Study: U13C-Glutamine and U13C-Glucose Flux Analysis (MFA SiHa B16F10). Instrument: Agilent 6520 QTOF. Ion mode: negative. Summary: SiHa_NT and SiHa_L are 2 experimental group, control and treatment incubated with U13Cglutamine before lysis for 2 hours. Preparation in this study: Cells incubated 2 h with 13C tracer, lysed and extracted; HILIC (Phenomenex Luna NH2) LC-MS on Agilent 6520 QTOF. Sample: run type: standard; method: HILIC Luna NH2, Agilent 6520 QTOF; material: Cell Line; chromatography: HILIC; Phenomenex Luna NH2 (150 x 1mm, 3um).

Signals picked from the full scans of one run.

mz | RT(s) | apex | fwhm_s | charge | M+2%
254.961 | 337 | 7.9e2 | 10 | - | -
192.069 | 338 | 9.6e2 | 39 | - | -
274.053 | 339 | 9.6e2 | 12 | - | -
465.165 | 342 | 1.6e3 | 22 | - | -
367.240 | 342 | 1.1e3 | 6 | - | -
327.029 | 342 | 8.9e2 | 26 | - | -
194.936 | 344 | 1.8e3 | 5 | - | -
337.060 | 345 | 1.3e3 | 23 | - | -
274.050 | 345 | 8.1e2 | 8 | - | -
354.857 | 345 | 7.7e2 | 15 | - | -
288.909 | 346 | 1.0e3 | 104 | - | -
599.228 | 348 | 9.2e2 | 10 | - | -
261.057 | 349 | 1.0e3 | 25 | - | -
345.093 | 349 | 9.1e2 | 16 | - | -
266.150 | 349 | 8.5e2 | 11 | - | -
325.028 | 350 | 1.4e3 | 13 | - | -
334.147 | 350 | 8.6e2 | 11 | - | -
254.957 | 350 | 7.8e2 | 40 | - | -
234.921 | 350 | 7.7e2 | 30 | - | -
233.925 | 351 | 8.2e2 | 16 | - | -
274.055 | 353 | 1.0e3 | 9 | - | -
388.813 | 353 | 8.3e2 | 28 | - | -
272.103 | 354 | 1.1e3 | 37 | - | -
305.071 | 354 | 9.2e2 | 13 | - | -
291.099 | 355 | 8.2e2 | 10 | - | -
261.056 | 356 | 1.1e3 | 36 | - | -
284.267 | 356 | 8.6e2 | 68 | - | -
318.147 | 358 | 8.7e2 | 92 | - | -
233.048 | 359 | 1.6e3 | 13 | - | -
312.994 | 359 | 9.2e2 | 5 | - | -
352.855 | 359 | 7.6e2 | 35 | - | -
220.062 | 359 | 7.4e2 | 25 | - | -
129.091 | 359 | 7.2e2 | 34 | - | -
285.047 | 361 | 1.4e3 | 16 | - | -
233.923 | 361 | 8.2e2 | 27 | - | -
156.948 | 362 | 1.3e3 | 67 | - | -
396.862 | 362 | 7.8e2 | 28 | - | -
337.898 | 362 | 7.8e2 | 18 | - | -
241.217 | 364 | 7.9e2 | 68 | - | -
311.008 | 364 | 7.4e2 | 9 | - | -
211.076 | 366 | 1.7e3 | 31 | - | -
177.041 | 366 | 1.5e3 | 20 | - | -
186.973 | 366 | 1.1e3 | 42 | - | -
291.103 | 367 | 8.9e2 | 10 | - | -
352.858 | 368 | 7.3e2 | 9 | - | -
334.142 | 370 | 8.2e2 | 45 | - | -
194.936 | 371 | 1.7e3 | 14 | - | -
286.103 | 371 | 9.2e2 | 23 | - | -
352.853 | 372 | 7.3e2 | 6 | - | -
248.049 | 372 | 7.2e2 | 10 | - | -
209.068 | 373 | 1.0e3 | 56 | - | -
958.971 | 373 | 9.1e2 | 66 | - | -
326.034 | 377 | 1.2e3 | 28 | - | -
138.017 | 378 | 7.7e2 | 14 | - | -
325.032 | 379 | 1.1e3 | 6 | - | -
435.084 | 380 | 1.4e3 | 65 | - | -
442.133 | 381 | 1.2e3 | 40 | - | -
407.156 | 381 | 9.6e2 | 26 | - | -
186.971 | 381 | 8.0e2 | 7 | - | -
286.098 | 381 | 7.4e2 | 12 | - | -
263.005 | 384 | 1.5e3 | 10 | - | -
274.052 | 384 | 9.0e2 | 57 | - | -
233.926 | 384 | 8.5e2 | 13 | - | -
635.207 | 386 | 9.4e2 | 63 | - | -
338.894 | 386 | 7.2e2 | 26 | - | -
121.029 | 388 | 8.0e2 | 13 | - | -
304.062 | 388 | 7.4e2 | 9 | - | -
199.170 | 389 | 7.3e2 | 45 | - | -
465.167 | 390 | 1.7e3 | 17 | - | -
177.039 | 392 | 1.6e3 | 18 | - | -
335.902 | 393 | 1.0e3 | 43 | - | -
176.929 | 393 | 9.1e2 | 87 | - | -
465.162 | 394 | 1.5e3 | 22 | - | -
407.159 | 394 | 8.6e2 | 14 | - | -
202.051 | 394 | 7.2e2 | 15 | - | -
186.974 | 395 | 1.3e3 | 30 | - | -
329.093 | 395 | 8.4e2 | 64 | - | -
297.023 | 395 | 7.3e2 | 7 | - | -
325.027 | 396 | 1.3e3 | 20 | - | -
253.019 | 398 | 1.2e3 | 16 | - | -
310.899 | 398 | 7.7e2 | 10 | - | -
263.004 | 399 | 1.4e3 | 13 | - | -
326.030 | 399 | 1.3e3 | 15 | - | -
443.128 | 400 | 1.5e3 | 10 | - | -
997.013 | 401 | 1.5e3 | 156 | - | -
386.820 | 401 | 7.6e2 | 11 | - | -
146.027 | 402 | 1.5e3 | 116 | - | -
120.038 | 402 | 1.4e3 | 49 | - | -
233.922 | 404 | 8.8e2 | 24 | - | -
345.094 | 404 | 8.6e2 | 10 | - | -
389.308 | 407 | 1.6e3 | 79 | - | -
156.947 | 407 | 1.6e3 | 35 | - | -
288.908 | 407 | 7.6e2 | 58 | - | -
266.150 | 409 | 1.2e3 | 64 | - | -
442.136 | 410 | 1.2e3 | 56 | - | -
635.207 | 410 | 9.4e2 | 40 | - | -
257.925 | 411 | 7.4e2 | 15 | - | -
335.901 | 412 | 1.1e3 | 37 | - | -
396.863 | 412 | 9.6e2 | 47 | - | -
261.057 | 413 | 1.2e3 | 42 | - | -
210.928 | 415 | 1.3e3 | 9 | - | -
272.102 | 415 | 1.2e3 | 75 | - | -
209.066 | 415 | 1.0e3 | 12 | - | -
291.098 | 415 | 9.9e2 | 42 | - | -
277.117 | 417 | 7.5e2 | 37 | - | -
312.907 | 417 | 7.4e2 | 31 | - | -
263.005 | 419 | 1.4e3 | 11 | - | -
435.082 | 420 | 1.3e3 | 68 | 1 | -
444.134 | 421 | 7.4e2 | 36 | - | -
233.925 | 421 | 7.2e2 | 17 | - | -
202.054 | 422 | 7.3e2 | 12 | - | -
235.181 | 423 | 1.4e3 | 92 | - | -
304.060 | 423 | 7.3e2 | 10 | - | -
192.069 | 424 | 1.2e3 | 81 | - | -
261.058 | 424 | 1.1e3 | 27 | - | -
205.159 | 424 | 8.5e2 | 27 | - | -
175.162 | 424 | 7.7e2 | 33 | - | -
138.020 | 424 | 7.2e2 | 8 | - | -
253.018 | 425 | 1.3e3 | 24 | - | -
334.142 | 426 | 9.7e2 | 13 | - | -
290.064 | 426 | 8.3e2 | 12 | - | -
225.079 | 426 | 7.3e2 | 19 | - | -
288.907 | 427 | 9.6e2 | 8 | - | -
407.159 | 427 | 9.4e2 | 47 | - | -
254.957 | 427 | 8.3e2 | 7 | - | -
327.028 | 427 | 7.4e2 | 22 | - | -
312.904 | 427 | 7.4e2 | 4 | - | -
330.985 | 428 | 7.3e2 | 13 | - | -
325.031 | 430 | 1.6e3 | 66 | - | -
310.901 | 430 | 8.0e2 | 58 | - | -
233.922 | 431 | 8.4e2 | 34 | - | -
409.238 | 432 | 9.7e2 | 46 | - | -
388.815 | 432 | 8.2e2 | 136 | - | -
635.203 | 432 | 7.7e2 | 17 | - | -
335.901 | 433 | 1.3e3 | 43 | - | -
263.005 | 436 | 1.7e3 | 24 | - | -
292.891 | 436 | 1.6e3 | 134 | - | -
285.047 | 439 | 1.5e3 | 52 | - | -
192.072 | 439 | 1.1e3 | 23 | - | -
274.052 | 439 | 7.8e2 | 29 | - | -
156.947 | 441 | 1.5e3 | 87 | - | -
396.865 | 441 | 1.0e3 | 45 | - | -
176.982 | 442 | 1.3e3 | 111 | - | -
338.895 | 442 | 1.1e3 | 68 | - | -
212.076 | 442 | 1.0e3 | 74 | - | -
418.077 | 443 | 8.4e2 | 70 | - | -
266.151 | 446 | 1.2e3 | 29 | - | -
192.068 | 446 | 1.0e3 | 11 | - | -
254.958 | 446 | 9.3e2 | 12 | - | -
466.164 | 446 | 8.1e2 | 9 | - | -
228.160 | 447 | 1.1e3 | 14 | - | -
288.070 | 447 | 7.9e2 | 9 | - | -
205.159 | 447 | 7.6e2 | 45 | - | -
286.102 | 449 | 1.1e3 | 60 | - | -
199.169 | 449 | 7.3e2 | 41 | - | -
407.152 | 450 | 7.4e2 | 6 | - | -
285.046 | 451 | 1.6e3 | 75 | - | -
261.056 | 451 | 1.1e3 | 13 | - | -
215.035 | 451 | 7.9e2 | 12 | - | -
967.998 | 452 | 1.0e3 | 65 | - | -
272.102 | 453 | 9.6e2 | 33 | - | -
276.100 | 453 | 7.4e2 | 25 | - | -
286.101 | 456 | 7.7e2 | 7 | - | -
171.138 | 457 | 1.2e3 | 137 | - | -
338.900 | 457 | 7.8e2 | 23 | - | -
227.201 | 458 | 1.7e3 | 160 | - | -
599.232 | 458 | 1.5e3 | 167 | 1 | -
326.028 | 458 | 1.1e3 | 16 | - | -
386.818 | 458 | 8.2e2 | 43 | - | -
138.018 | 458 | 7.3e2 | 18 | - | -
356.993 | 459 | 1.1e3 | 87 | - | -
327.031 | 461 | 7.8e2 | 26 | - | -
166.019 | 462 | 8.7e2 | 12 | - | -
334.140 | 462 | 8.1e2 | 8 | - | -
175.162 | 462 | 7.4e2 | 138 | - | -
263.005 | 463 | 1.3e3 | 17 | - | -
332.270 | 463 | 1.1e3 | 84 | - | -
286.101 | 464 | 1.1e3 | 21 | - | -
334.144 | 464 | 8.8e2 | 37 | - | -
202.053 | 464 | 8.1e2 | 43 | - | -
407.157 | 464 | 7.6e2 | 19 | - | -
393.287 | 465 | 9.5e2 | 25 | - | -
356.994 | 465 | 8.4e2 | 41 | - | -
329.094 | 465 | 7.5e2 | 40 | - | -
235.181 | 466 | 1.5e3 | 101 | - | -
352.856 | 466 | 8.6e2 | 177 | - | -
442.137 | 467 | 8.7e2 | 10 | - | -
337.899 | 468 | 9.5e2 | 9 | - | -
277.120 | 468 | 7.9e2 | 12 | - | -
345.105 | 468 | 7.3e2 | 7 | - | -
253.017 | 469 | 1.6e3 | 12 | - | -
325.028 | 469 | 1.1e3 | 5 | - | -
263.103 | 470 | 9.2e2 | 9 | - | -
290.061 | 470 | 8.5e2 | 37 | - | -
254.906 | 470 | 8.5e2 | 22 | - | -
393.292 | 470 | 7.5e2 | 14 | - | -
418.083 | 470 | 7.3e2 | 10 | - | -
284.267 | 471 | 9.0e2 | 64 | - | -
288.910 | 471 | 8.0e2 | 6 | - | -
214.141 | 471 | 7.5e2 | 5 | - | -
